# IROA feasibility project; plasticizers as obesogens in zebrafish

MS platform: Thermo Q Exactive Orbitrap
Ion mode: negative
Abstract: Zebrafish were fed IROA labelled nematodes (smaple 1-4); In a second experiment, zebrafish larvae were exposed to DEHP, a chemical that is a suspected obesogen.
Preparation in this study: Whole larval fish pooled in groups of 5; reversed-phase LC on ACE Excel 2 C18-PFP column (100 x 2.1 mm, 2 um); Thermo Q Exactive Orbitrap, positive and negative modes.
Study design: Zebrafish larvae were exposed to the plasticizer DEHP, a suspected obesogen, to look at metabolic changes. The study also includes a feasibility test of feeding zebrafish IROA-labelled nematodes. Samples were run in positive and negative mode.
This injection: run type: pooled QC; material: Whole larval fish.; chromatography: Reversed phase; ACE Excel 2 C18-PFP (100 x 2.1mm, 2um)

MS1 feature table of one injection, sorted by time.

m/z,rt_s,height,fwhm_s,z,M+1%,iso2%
89.076,201,6.0e4,2,-,-,-
328.907,201,1.8e4,2,-,-,-
330.923,201,1.3e4,2,-,-,-
89.024,202,2.1e4,11,-,-,-
208.947,202,1.7e4,4,-,-,-
144.976,202,1.5e4,1,-,-,-
313.946,202,1.2e4,4,-,-,-
92.007,202,5.0e4,8,-,-,-
178.977,202,1.4e4,6,-,-,-
100.988,202,5.9e4,2,-,-,-
232.974,203,5.1e4,94,-,-,-
103.003,203,1.7e4,3,-,-,-
263.939,203,1.3e4,6,-,-,-
201.968,203,5.6e4,266,-,-,-
89.075,204,8.4e4,1,-,-,-
222.936,204,1.6e4,2,-,-,-
88.899,204,5.2e4,1,-,-,-
221.941,204,2.4e4,5,-,-,-
298.916,204,2.3e4,8,-,-,-
172.970,204,2.2e4,3,-,-,-
360.033,204,1.9e4,3,-,-,-
181.070,204,2.5e4,4,-,-,-
148.990,204,1.5e4,1,-,-,-
191.020,204,3.8e4,5,-,-,-
210.972,204,2.0e4,4,-,-,-
310.025,204,1.6e4,2,-,-,-
136.932,204,1.3e4,2,-,-,-
248.087,205,2.5e4,3,-,-,-
322.062,205,1.9e4,4,-,-,-
185.083,205,1.3e4,2,-,-,-
316.044,205,4.5e4,4,-,-,-
244.046,205,1.6e4,2,-,-,-
115.999,205,1.3e4,2,-,-,-
149.009,205,1.3e4,2,-,-,-
114.984,205,1.2e4,5,-,-,-
248.054,205,5.6e4,5,-,-,-
132.995,205,5.3e4,6,-,-,-
298.064,205,2.5e4,4,-,-,-
395.161,205,1.7e4,2,-,-,-
389.143,205,1.6e4,2,-,-,-
101.007,205,1.2e4,3,-,-,-
204.980,206,3.3e4,72,-,-,-
131.998,206,1.2e4,4,-,-,-
133.014,206,1.9e4,3,-,-,-
384.032,206,1.3e4,4,-,-,-
100.988,206,5.8e4,4,-,-,-
269.855,206,1.1e4,2,-,-,-
152.978,206,2.2e4,9,-,-,-
88.899,206,5.6e4,1,-,-,-
82.971,207,1.9e4,4,-,-,-
222.947,207,1.6e4,2,-,-,-
89.076,207,6.6e4,2,-,-,-
88.901,207,6.1e4,1,-,-,-
229.963,207,1.3e4,5,-,-,-
119.947,207,1.3e4,8,-,-,-
344.879,207,1.3e4,2,-,-,-
144.945,208,1.1e4,6,-,-,-
278.981,208,2.2e4,19,-,-,-
196.941,208,1.3e4,2,-,-,-
178.977,208,1.3e4,5,-,-,-
170.942,208,2.1e4,3,-,-,-
121.029,208,1.9e4,3,-,-,-
101.007,208,1.2e4,2,-,-,-
322.898,209,3.7e4,109,-,-,-
198.894,209,1.7e4,4,-,-,-
115.015,210,1.2e4,4,-,-,-
144.976,210,1.4e4,1,-,-,-
313.946,210,1.1e4,2,-,-,-
88.901,210,6.1e4,4,-,-,-
344.880,211,1.1e4,6,-,-,-
92.007,211,5.0e4,2,-,-,-
100.988,212,5.5e4,6,-,-,-
188.913,212,4.7e4,243,-,-,-
215.010,212,1.8e4,3,-,-,-
222.947,212,1.7e4,5,-,-,-
160.918,212,1.6e4,1,-,-,-
446.899,212,1.1e4,4,-,-,-
308.915,212,1.5e4,2,-,-,-
219.893,213,1.8e4,2,-,-,-
132.030,213,1.9e4,1,-,-,-
178.977,213,1.3e4,1,-,-,-
642.859,214,1.3e4,2,-,-,-
102.949,214,1.3e4,3,-,-,-
89.076,214,6.2e4,1,-,-,-
259.876,214,2.4e4,4,-,-,-
100.988,214,5.3e4,4,-,-,-
226.928,215,1.1e4,2,-,-,-
80.974,215,3.3e4,153,-,-,-
536.897,215,1.2e4,8,-,-,-
180.999,215,1.2e4,7,-,-,-
238.878,216,2.0e4,1,-,-,-
308.930,216,1.2e4,4,-,-,-
310.932,216,1.3e4,6,-,-,-
88.899,216,9.1e4,1,-,-,-
100.985,216,2.0e4,1,-,-,-
152.978,217,2.3e4,16,-,-,-
78.958,217,1.6e4,3,-,-,-
286.933,217,1.3e4,4,-,-,-
144.975,217,2.0e4,1,-,-,-
127.015,217,1.2e4,6,-,-,-
172.970,219,1.9e4,3,-,-,-
101.007,219,1.7e4,2,-,-,-
222.947,219,1.7e4,2,-,-,-
100.988,219,4.9e4,1,-,-,-
202.970,219,1.9e4,3,-,-,-
208.917,219,1.5e4,1,-,-,-
178.958,220,1.6e4,1,-,-,-
120.002,220,1.2e4,1,-,-,-
100.988,220,5.6e4,3,-,-,-
304.914,221,2.3e4,15,-,-,-
148.025,221,1.6e4,2,-,-,-
313.946,221,1.2e4,2,-,-,-
242.907,221,1.2e4,4,-,-,-
334.920,221,4.9e4,214,-,-,-
263.939,221,1.5e4,2,-,-,-
246.944,222,1.6e4,2,-,-,-
246.970,222,1.4e4,2,-,-,-
232.902,223,5.7e4,220,-,-,-
140.986,223,1.8e4,1,-,-,-
89.075,223,7.6e4,2,-,-,-
98.024,223,1.4e4,8,-,-,-
536.897,223,1.3e4,2,-,-,-
88.901,224,6.0e4,1,-,-,-
100.988,224,5.0e4,2,-,-,-
115.015,224,1.4e4,7,-,-,-
157.979,225,1.4e4,3,-,-,-
100.988,225,5.2e4,2,-,-,-
133.014,225,2.1e4,2,-,-,-
115.999,225,1.5e4,4,-,-,-
210.038,226,2.6e4,4,-,-,-
328.907,226,1.5e4,3,-,-,-
92.007,226,5.2e4,22,-,-,-
230.976,226,1.3e4,1,-,-,-
254.028,226,1.4e4,3,-,-,-
144.975,227,1.5e4,3,-,-,-
162.839,227,1.2e4,2,-,-,-
89.075,227,9.7e4,1,-,-,-
222.936,227,1.6e4,2,-,-,-
530.880,227,1.7e4,6,-,-,-
178.977,227,1.4e4,8,-,-,-
88.899,227,9.0e4,3,-,-,-
215.010,227,2.1e4,2,-,-,-
340.936,227,1.7e4,2,-,-,-
231.931,227,1.1e4,3,-,-,-
101.007,228,1.2e4,8,-,-,-
178.949,228,1.9e4,6,-,-,-
88.901,229,5.0e4,1,-,-,-
133.014,230,1.9e4,4,-,-,-
150.962,230,1.6e4,1,-,-,-
100.988,230,5.2e4,2,-,-,-
88.901,231,6.3e4,2,-,-,-
100.988,232,4.9e4,2,-,-,-
172.970,232,2.2e4,3,-,-,-
162.988,232,1.2e4,2,-,-,-
176.961,233,1.7e4,1,-,-,-
88.899,233,9.3e4,4,-,-,-
248.960,233,1.6e4,2,-,-,-
144.923,233,1.9e4,2,-,-,-
208.947,233,1.7e4,3,-,-,-
144.945,233,1.4e4,2,-,-,-
238.878,233,1.4e4,2,-,-,-
302.899,233,1.4e4,2,-,-,-
94.980,234,1.2e4,3,-,-,-
219.893,234,1.4e4,1,-,-,-
242.906,234,1.4e4,2,-,-,-
221.941,235,1.9e4,5,-,-,-
208.917,235,1.7e4,1,-,-,-
290.933,235,1.2e4,2,-,-,-
231.931,236,1.2e4,2,-,-,-
224.963,237,2.3e4,1,-,-,-
374.912,238,1.6e4,2,-,-,-
100.988,238,6.2e4,2,-,-,-
148.025,238,1.5e4,1,-,-,-
242.907,238,1.2e4,2,-,-,-
221.941,238,1.8e4,2,-,-,-
102.948,238,1.2e4,4,-,-,-
248.961,239,2.4e4,2,-,-,-
530.879,239,1.8e4,3,-,-,-
89.076,239,4.8e4,1,-,-,-
198.894,239,2.3e4,1,-,-,-
152.978,240,2.2e4,7,-,-,-
89.075,240,7.6e4,1,-,-,-
101.007,240,1.4e4,2,-,-,-
144.976,241,1.9e4,1,-,-,-
120.002,241,1.2e4,5,-,-,-
418.904,241,7.6e4,226,1,6,-
226.928,242,1.1e4,2,-,-,-
170.941,242,2.2e4,2,-,-,-
286.934,242,1.5e4,2,-,-,-
231.931,242,1.2e4,1,-,-,-
136.932,243,1.3e4,4,-,-,-
148.944,243,1.1e4,1,-,-,-
144.945,243,1.2e4,4,-,-,-
88.901,244,7.5e4,3,-,-,-
89.024,244,2.1e4,4,-,-,-
91.995,244,1.1e4,6,-,-,-
198.894,245,2.3e4,1,-,-,-
133.014,245,1.9e4,4,-,-,-
144.923,245,1.9e4,1,-,-,-
446.898,245,1.4e4,2,-,-,-
